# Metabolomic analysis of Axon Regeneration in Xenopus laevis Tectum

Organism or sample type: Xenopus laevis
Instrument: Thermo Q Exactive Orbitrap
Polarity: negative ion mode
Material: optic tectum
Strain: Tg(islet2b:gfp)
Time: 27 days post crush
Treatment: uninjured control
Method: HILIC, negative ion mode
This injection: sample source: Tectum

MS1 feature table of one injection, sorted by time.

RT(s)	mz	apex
196	595.326	2.1e3
200	180.972	2.8e4
200	107.993	2.6e4
200	105.018	2.0e4
200	102.956	1.6e4
200	137.008	9.0e3
200	130.956	6.1e3
200	181.860	5.2e3
200	87.716	2.2e3
200	208.837	2.0e3
200	220.099	2.0e3
201	205.842	1.8e3
201	195.991	1.5e3
204	352.073	2.7e4
204	148.952	1.1e4
205	123.901	4.1e4
205	68.994	3.5e4
205	167.836	2.4e4
205	172.084	1.0e4
205	141.894	3.1e3
205	132.863	1.8e3
205	315.116	1.7e3
206	441.682	3.5e4
206	439.685	3.3e4
206	186.103	3.2e4
206	259.816	1.5e4
206	197.803	1.4e4
206	105.018	1.4e4
206	219.855	1.2e4
206	92.927	8.2e3
206	284.081	6.7e3
206	243.755	6.7e3
206	208.826	4.8e3
206	192.928	4.8e3
206	132.870	3.2e3
206	432.583	2.5e3
206	450.683	2.2e3
206	197.816	2.1e3
206	297.869	1.8e3
206	409.192	1.6e3
207	190.928	4.3e4
207	158.846	3.6e4
207	180.972	3.6e4
207	248.961	2.2e4
207	102.956	1.4e4
207	189.931	1.3e4
207	316.948	1.2e4
207	185.865	1.1e4
207	221.852	1.0e4
207	129.975	8.6e3
207	231.932	8.5e3
207	445.676	8.4e3
207	130.956	7.8e3
207	469.713	7.7e3
207	196.947	7.4e3
207	239.760	7.2e3
207	118.014	7.0e3
207	264.935	6.7e3
207	199.800	5.9e3
207	88.003	5.8e3
207	384.936	5.7e3
207	104.953	5.4e3
207	119.946	4.4e3
207	452.680	4.3e3
207	135.004	4.0e3
207	238.932	3.7e3
207	131.035	3.2e3
207	172.941	3.2e3
207	168.875	2.5e3
207	240.855	2.4e3
207	87.716	2.3e3
207	102.901	2.2e3
207	146.965	2.1e3
207	216.877	2.1e3
207	306.919	2.0e3
207	206.840	2.0e3
207	194.924	1.9e3
207	309.067	1.8e3
208	224.803	9.3e3
208	162.835	3.8e3
208	239.793	1.6e3
209	203.844	4.3e3
209	267.953	2.0e3
209	232.764	1.5e3
209	243.796	1.5e3
210	142.896	2.5e4
210	167.836	2.0e4
210	191.000	6.1e3
210	132.863	2.4e3
210	189.892	2.3e3
210	87.717	1.9e3
210	212.882	1.7e3
210	247.890	1.7e3
210	345.983	1.5e3
211	139.001	2.1e4
211	181.860	7.4e3
211	98.906	6.6e3
211	112.987	3.3e3
211	245.752	2.4e3
211	121.912	2.2e3
